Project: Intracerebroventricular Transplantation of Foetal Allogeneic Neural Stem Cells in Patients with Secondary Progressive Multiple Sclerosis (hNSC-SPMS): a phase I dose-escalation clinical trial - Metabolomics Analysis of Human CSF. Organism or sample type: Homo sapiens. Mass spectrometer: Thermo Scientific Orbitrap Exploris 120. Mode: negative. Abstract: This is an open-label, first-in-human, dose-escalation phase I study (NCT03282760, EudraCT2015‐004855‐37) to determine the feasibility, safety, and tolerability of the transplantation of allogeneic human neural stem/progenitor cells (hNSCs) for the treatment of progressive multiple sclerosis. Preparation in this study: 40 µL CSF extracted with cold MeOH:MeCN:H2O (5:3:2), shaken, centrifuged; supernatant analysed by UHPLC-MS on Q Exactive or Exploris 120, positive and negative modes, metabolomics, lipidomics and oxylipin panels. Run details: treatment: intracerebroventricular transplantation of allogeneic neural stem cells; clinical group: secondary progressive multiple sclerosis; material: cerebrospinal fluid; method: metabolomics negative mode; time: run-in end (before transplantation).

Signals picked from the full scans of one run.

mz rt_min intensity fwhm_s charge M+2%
226.0248 2.05 4.5e5 1 - -
316.0746 2.05 4.3e5 1 - -
227.1653 2.05 3.6e5 1 - -
169.8336 2.05 2.8e5 9 - -
283.0495 2.05 2.5e5 1 - -
335.1353 2.05 2.4e5 1 - -
256.0541 2.05 2.2e5 1 - -
284.2676 2.05 1.6e5 13 - -
803.1965 2.05 1.6e5 6 1 -
333.1017 2.05 1.5e5 2 - -
158.9103 2.05 1.3e5 3 - -
171.8319 2.05 1.1e5 5 - -
243.1603 2.05 1.0e5 2 - -
138.8601 2.05 1.0e5 8 - -
359.0106 2.05 1.0e5 3 - -
287.9943 2.05 8.8e4 4 - -
816.5758 2.05 8.7e4 3 - -
427.1821 2.05 8.3e4 6 - -
242.0385 2.05 6.4e4 2 - -
385.1715 2.05 6.4e4 3 - -
357.0137 2.06 6.2e5 3 - -
180.9568 2.06 5.3e5 9 - -
377.0213 2.06 4.7e5 1 - -
805.5795 2.06 4.1e5 9 - -
469.2825 2.06 2.0e5 2 - -
249.8406 2.06 1.7e5 5 - -
239.0233 2.06 1.7e5 2 - -
832.6041 2.06 1.5e5 9 - -
98.9068 2.06 1.4e5 6 - -
821.6082 2.06 1.2e5 6 - -
227.0220 2.06 1.1e5 2 - -
135.0425 2.06 9.9e4 14 - -
522.1378 2.06 9.3e4 12 - -
269.2487 2.06 9.2e4 6 - -
810.5291 2.06 8.1e4 8 - -
165.0557 2.06 8.1e4 5 - -
877.5087 2.06 7.8e4 3 - -
445.1385 2.06 7.5e4 5 - -
353.0314 2.06 1.3e6 2 - -
819.5952 2.06 1.3e6 8 - -
830.5918 2.06 7.9e5 13 - -
291.0159 2.06 7.4e5 1 - -
631.1229 2.06 7.2e5 1 1 -
305.0315 2.06 6.0e5 2 - -
134.8661 2.06 5.8e5 11 - -
854.5916 2.06 3.8e5 8 - -
177.0557 2.06 2.5e5 2 - -
269.8894 2.06 2.2e5 5 - -
265.0933 2.06 1.4e5 1 - -
355.0285 2.06 1.3e5 2 - -
285.2072 2.06 1.0e5 7 - -
856.6025 2.06 9.2e4 8 - -
412.9558 2.06 8.8e4 2 - -
219.0878 2.06 7.9e4 5 - -
191.1078 2.06 6.6e4 3 - -
868.6074 2.07 1.1e6 13 - -
401.3021 2.07 9.9e5 1 - -
247.8430 2.07 4.7e5 5 - -
245.8450 2.07 4.6e5 5 - -
65.0145 2.07 4.5e5 2 - -
352.0333 2.07 4.4e5 2 - -
417.3222 2.07 3.5e5 13 - -
156.9123 2.07 3.2e5 6 - -
387.2864 2.07 2.4e5 1 - -
271.8877 2.07 2.2e5 5 - -
354.0304 2.07 2.2e5 2 - -
371.0658 2.07 1.2e5 2 - -
490.2810 2.07 1.2e5 2 - -
429.0505 2.07 1.2e5 2 - -
745.1376 2.07 1.0e5 6 - -
277.1110 2.07 8.2e4 2 - -
894.6214 2.07 7.2e4 3 - -
671.1174 2.07 7.2e4 4 - -
843.6600 2.07 6.8e4 8 - -
273.8858 2.07 6.1e4 2 - -
237.1496 2.07 1.2e6 2 1 -
229.1809 2.07 6.5e5 1 - -
473.4031 2.07 2.9e5 2 1 -
198.0594 2.07 2.1e5 1 - -
820.5636 2.07 1.8e5 7 1 42
177.0921 2.07 1.6e5 3 - -
305.1759 2.07 1.4e5 2 - -
241.1809 2.07 1.1e5 3 - -
281.0149 2.07 9.3e4 2 - -
804.6124 2.07 8.7e4 8 1 -
276.1134 2.07 7.3e4 2 - -
118.0159 2.07 6.3e4 12 - -
367.1678 2.07 6.1e4 4 - -
305.0671 2.08 7.4e5 1 - -
237.0440 2.08 6.0e5 2 - -
189.0921 2.08 4.1e5 2 - -
378.0532 2.08 3.0e5 2 - -
343.0525 2.08 2.9e5 1 - -
379.0502 2.08 2.3e5 2 - -
871.6905 2.08 1.3e5 10 1 -
447.0640 2.08 1.1e5 5 - -
339.1812 2.08 1.1e5 2 - -
403.3065 2.08 1.0e5 4 - -
112.9225 2.08 9.5e4 5 - -
405.0895 2.08 8.3e4 2 - -
255.0546 2.08 1.2e6 1 - -
301.0058 2.08 6.4e5 1 - -
271.1915 2.08 4.4e5 2 - -
362.0622 2.08 3.1e5 1 - -
443.1959 2.08 3.1e5 7 - -
794.5475 2.08 2.5e5 6 - -
215.0514 2.08 2.4e5 1 - -
421.1482 2.08 2.3e5 7 - -
363.0601 2.08 2.0e5 1 - -
381.1955 2.08 1.5e5 2 - -
418.3440 2.08 1.3e5 4 - -
378.2937 2.08 1.2e5 6 - -
894.1566 2.08 1.2e5 3 1 -
715.1260 2.08 1.1e5 7 - -
729.1416 2.08 1.0e5 5 - -
430.1822 2.08 8.8e4 9 - -
393.1045 2.08 8.6e4 3 - -
213.1496 2.09 6.8e5 1 - -
869.6106 2.09 5.5e5 12 1 15
375.0786 2.09 3.4e5 1 - -
293.1758 2.09 3.0e5 1 - -
446.1706 2.09 2.2e5 7 - -
302.0052 2.09 1.9e5 2 - -
283.1916 2.09 1.5e5 2 - -
281.2486 2.09 1.5e5 12 - -
155.1078 2.09 1.4e5 2 - -
418.3256 2.09 1.1e5 7 - -
224.8035 2.09 1.0e5 8 - -
431.2284 2.09 9.8e4 2 - -
103.0037 2.09 8.8e4 7 - -
598.0996 2.09 8.3e4 1 - -
352.2067 2.09 6.1e5 6 - -
449.2945 2.09 3.0e5 2 1 -
357.2283 2.09 2.8e5 2 - -
367.2618 2.09 2.5e5 6 - -
366.2682 2.09 1.4e5 8 - -
445.2388 2.09 1.4e5 2 - -
404.2922 2.09 1.3e5 2 - -
205.0870 2.09 1.2e5 2 - -
307.0106 2.09 1.2e5 1 - -
311.2230 2.09 8.4e4 1 - -
153.8686 2.09 6.8e4 1 - -
366.2223 2.10 1.1e6 5 - -
417.3406 2.10 4.3e5 5 - -
383.1747 2.10 4.3e5 7 1 -
392.3094 2.10 3.0e5 5 - -
855.5951 2.10 2.0e5 8 - -
470.2610 2.10 1.6e5 7 - -
669.1206 2.10 1.5e5 5 - -
795.5508 2.10 1.4e5 5 - -
893.1561 2.10 1.4e5 3 - -
307.2003 2.10 1.4e5 3 - -
201.9574 2.10 1.3e5 3 - -
417.2677 2.10 1.3e5 3 - -
361.2780 2.10 1.1e5 2 - -
593.3731 2.10 9.6e4 5 - -
405.2676 2.10 9.3e4 8 - -
421.2627 2.10 8.4e4 6 - -
449.3125 2.10 7.2e4 3 - -
255.2330 2.10 1.1e6 22 1 -
306.2013 2.10 7.4e5 6 - -
411.1696 2.10 6.9e5 6 1 -
283.2643 2.10 6.6e5 13 - -
335.1173 2.10 5.9e5 3 - -
377.2904 2.10 5.2e5 5 - -
429.1801 2.10 4.9e5 8 - -
371.1383 2.10 3.8e5 8 - -
534.4093 2.10 3.8e5 5 1 -
306.1968 2.10 3.7e5 6 - -
377.2994 2.10 3.3e5 7 - -
520.3936 2.10 2.7e5 4 - -
366.1635 2.10 2.4e5 9 - -
473.3852 2.10 2.0e5 2 - -
403.3248 2.10 1.6e5 6 - -
211.1272 2.10 1.6e5 6 - -
744.1402 2.10 1.5e5 4 - -
509.3620 2.10 1.5e5 1 - -
315.0215 2.10 1.2e5 1 - -
68.9958 2.10 1.1e5 8 - -
343.2674 2.10 9.4e4 6 - -
112.9881 2.10 9.1e4 6 - -
444.2447 2.10 8.9e4 9 - -
435.2783 2.10 7.5e4 6 - -
509.2613 2.10 7.2e4 7 - -
185.1547 2.10 6.1e4 2 - -
521.3872 2.10 6.0e4 4 - -
157.1234 2.10 6.9e5 1 - -
407.2654 2.10 5.4e5 7 - -
597.0987 2.10 1.7e5 2 - -
126.9647 2.11 7.6e5 33 - -
277.0333 2.11 1.2e6 1 - -
92.0217 2.11 1.1e6 1 - -
545.2641 2.11 1.1e6 2 - -
387.0971 2.11 7.8e5 2 - -
276.0358 2.11 7.0e5 2 - -
301.0058 2.12 1.2e6 1 - -
351.0345 2.12 1.0e6 1 - -
383.1568 2.12 6.6e5 2 - -
469.2928 2.12 5.0e5 2 - -
379.2161 2.12 1.2e6 2 - -
123.9021 2.12 8.0e5 2 - -
831.5944 2.12 5.3e5 4 - -
286.0646 2.13 1.3e6 2 - -
820.5990 2.13 6.5e5 8 - -
316.0571 2.13 6.4e5 2 - -
150.0091 2.13 5.4e5 2 - -
317.0548 2.13 5.0e5 2 - -
287.0619 2.13 9.6e5 2 - -
180.9568 2.13 3.0e5 2 - -
433.0119 2.14 3.4e5 1 - -
156.9123 2.14 2.8e5 1 - -
191.1077 2.14 2.3e5 2 - -
263.0596 2.14 1.2e6 1 - -
357.1227 2.14 3.9e5 4 - -
352.2015 2.14 3.4e5 1 - -
357.2466 2.14 2.0e5 6 - -
463.1128 2.14 1.5e5 1 - -
368.2189 2.14 1.3e5 1 - -
412.1721 2.14 1.1e5 1 - -
269.2122 2.14 1.0e5 2 - -
357.0137 2.14 1.3e6 2 1 16
377.0036 2.14 1.3e6 1 - -
503.0306 2.14 1.2e6 1 - -
505.0273 2.14 6.4e5 1 - -
203.1077 2.14 3.9e5 1 - -
465.0746 2.14 2.1e5 2 - -
281.2485 2.14 1.8e5 1 - -
469.2833 2.14 1.8e5 1 - -
403.3067 2.14 1.7e5 1 - -
313.2021 2.15 3.0e5 2 - -
155.0018 2.15 1.7e5 1 - -
593.3727 2.15 1.7e5 1 - -
821.1168 2.15 1.4e5 1 - -
247.8429 2.15 1.4e5 6 - -
229.1809 2.15 1.3e5 1 - -
313.0421 2.15 1.2e5 1 - -
343.2673 2.15 9.5e4 1 - -
869.6749 2.15 8.7e4 1 - -
371.2439 2.15 1.0e6 1 - -
854.5915 2.15 3.5e5 4 1 -
449.0604 2.15 3.1e5 3 - -
411.0011 2.15 2.7e5 2 - -
404.2919 2.15 1.1e5 1 - -
169.1234 2.16 1.4e6 1 - -
598.0988 2.16 2.8e5 3 - -
357.0502 2.16 1.7e5 2 - -
275.0364 2.16 1.3e6 1 - -
461.1160 2.16 7.9e5 7 1 -
277.0333 2.16 6.9e5 1 - -
409.1903 2.16 5.0e5 1 - -
195.0150 2.16 4.6e5 1 - -
169.0170 2.16 3.0e5 2 - -
495.2997 2.16 2.7e5 1 - -
521.1372 2.16 2.7e5 7 - -
528.0715 2.16 1.5e5 2 - -
847.6248 2.16 1.4e5 7 - -
797.1256 2.16 1.4e5 3 - -
66.0098 2.16 1.4e5 7 - -
675.0960 2.16 1.1e5 3 - -
248.0799 2.16 1.0e5 2 - -
207.1391 2.17 5.1e5 1 - -
301.0056 2.17 4.1e5 1 - -
820.5628 2.17 2.5e5 2 - -
417.2679 2.17 2.2e5 7 - -
212.8349 2.17 1.2e5 1 - -
685.1518 2.17 3.0e5 3 1 -
509.2611 2.17 2.4e5 6 - -
745.1379 2.17 1.9e5 7 - -
503.1627 2.17 1.3e5 6 - -
98.0248 2.17 9.2e4 2 - -
253.0753 2.18 8.1e5 1 - -
597.0983 2.18 7.4e5 4 - -
463.3283 2.18 7.4e5 2 - -
239.1264 2.18 3.2e5 2 - -
745.1181 2.18 2.8e5 4 - -
127.8973 2.18 1.1e5 6 - -
419.1515 2.18 1.1e6 6 1 46
470.2609 2.18 8.2e5 1 - -
456.2029 2.18 7.9e5 1 1 -
446.1703 2.18 7.0e5 1 - -
429.1802 2.18 5.7e5 2 - -
443.1958 2.18 4.1e5 7 1 -
136.8631 2.18 3.1e5 4 - -
523.0618 2.18 1.7e5 2 - -
343.2673 2.18 1.7e5 4 - -
167.8367 2.18 1.6e5 2 - -
421.2627 2.18 9.3e4 3 - -
449.0433 2.19 1.3e6 2 1 29
435.0820 2.19 1.3e6 1 - -
136.8917 2.19 8.2e5 5 - -
375.0598 2.19 8.2e5 1 - -
168.0197 2.19 5.3e5 1 - -
452.0723 2.19 5.3e5 1 1 -
65.0145 2.19 3.8e5 3 - -
316.0571 2.19 2.8e5 2 - -
132.9002 2.19 2.6e5 2 - -
746.1185 2.19 2.5e5 3 - -
419.2833 2.19 2.4e5 7 - -
317.0547 2.19 2.2e5 2 - -
525.2012 2.19 1.1e5 4 - -
335.0033 2.19 6.1e5 1 - -
587.2208 2.19 5.9e5 1 - -
357.0683 2.19 5.5e5 1 - -
282.9949 2.19 4.0e5 1 - -
255.1966 2.19 2.6e5 2 - -
303.0203 2.19 2.6e5 2 - -
253.2172 2.19 2.5e5 4 - -
391.0913 2.19 2.3e5 1 - -
343.0525 2.19 2.1e5 2 - -
505.0515 2.19 2.1e5 2 - -
377.0755 2.19 2.1e5 2 - -
381.1953 2.19 2.0e5 6 - -
445.1126 2.19 1.4e5 2 - -
611.3842 2.19 1.4e5 3 - -
339.2359 2.19 1.4e5 2 - -
407.2833 2.19 1.2e5 3 - -
509.0643 2.19 1.0e6 2 - -
495.0488 2.19 7.7e5 1 - -
409.1362 2.19 4.5e5 1 - -
277.1809 2.19 4.2e5 1 - -
391.1252 2.19 2.1e5 2 - -
445.2809 2.19 1.9e5 2 - -
485.0199 2.19 1.6e5 4 - -
121.0295 2.19 1.1e5 6 - -
143.1078 2.19 9.3e4 4 - -
417.3222 2.20 3.6e5 10 - -
149.0100 2.20 3.5e5 2 - -
334.1377 2.20 2.4e5 2 - -
387.1250 2.20 1.7e5 2 - -
245.8450 2.20 1.1e5 2 - -
445.3536 2.20 1.3e6 3 1 -
255.2330 2.20 1.2e6 10 - -
431.3377 2.20 5.0e5 2 1 -
179.0563 2.20 2.1e5 2 - -
251.0961 2.20 2.0e5 2 - -
507.0308 2.20 1.8e5 6 - -
153.8686 2.20 1.4e5 4 - -
359.2625 2.20 1.4e5 2 - -
142.0203 2.20 1.2e5 4 - -
83.0251 2.20 7.9e4 2 - -
161.0458 2.21 9.1e5 1 - -
411.1696 2.21 8.8e5 8 - -
194.0822 2.21 5.3e5 1 - -
473.3850 2.21 4.5e5 4 - -
655.1593 2.21 4.1e5 5 - -
253.1809 2.21 3.3e5 1 - -
352.2017 2.21 3.2e5 5 - -
315.0215 2.21 3.1e5 2 - -
405.3042 2.21 2.9e5 7 - -
421.3092 2.21 1.7e5 3 - -
671.1727 2.21 1.7e5 4 - -
147.9589 2.21 1.5e5 7 - -
227.0220 2.21 6.7e4 2 - -
327.2178 2.21 1.0e6 1 1 -
377.2903 2.21 7.2e5 5 1 -
313.2385 2.21 5.8e5 1 - -
353.1997 2.21 4.8e5 6 - -
535.4027 2.21 1.9e5 4 - -
241.2173 2.21 1.7e5 3 - -
403.2519 2.21 1.0e5 3 - -
343.2492 2.21 9.3e4 1 - -
761.1493 2.21 8.9e4 3 - -
762.1500 2.21 7.8e4 3 - -
201.1316 2.21 7.7e4 2 - -
136.8931 2.21 7.3e4 2 - -
313.0966 2.22 1.1e6 1 - -
449.2945 2.22 6.6e5 4 - -
311.0629 2.22 5.8e5 1 - -
426.1875 2.22 3.2e5 3 - -
329.2884 2.22 2.3e5 4 - -
593.1223 2.22 2.3e5 7 - -
361.2781 2.22 1.9e5 4 - -
657.1568 2.22 1.6e5 3 - -
434.9911 2.22 1.5e5 2 - -
312.1723 2.22 1.1e5 3 - -
118.0160 2.22 7.0e4 2 - -
241.1809 2.22 5.7e5 1 - -
301.0299 2.22 4.0e5 2 - -
302.0224 2.22 3.8e5 2 - -
279.1966 2.22 2.4e5 1 - -
617.4822 2.22 2.3e5 5 - -
451.2915 2.22 2.2e5 6 - -
421.2992 2.22 1.7e5 5 - -
618.4812 2.22 1.5e5 2 - -
335.1174 2.22 1.5e5 2 - -
372.2940 2.22 1.5e5 4 - -
939.1609 2.22 1.4e5 3 1 -
469.1028 2.22 1.2e5 3 - -
455.2677 2.22 1.0e5 2 - -
466.3101 2.22 9.3e4 3 - -
391.0194 2.23 1.0e6 1 - -
517.0461 2.23 6.3e5 1 1 45
463.0590 2.23 5.1e5 1 - -
450.0430 2.23 4.1e5 1 - -
451.0399 2.23 3.3e5 2 - -
377.0037 2.23 2.3e5 1 - -
393.1045 2.23 2.2e5 2 - -
412.1723 2.23 1.9e5 3 - -
544.0651 2.23 1.9e5 1 - -
155.0018 2.23 1.9e5 4 - -
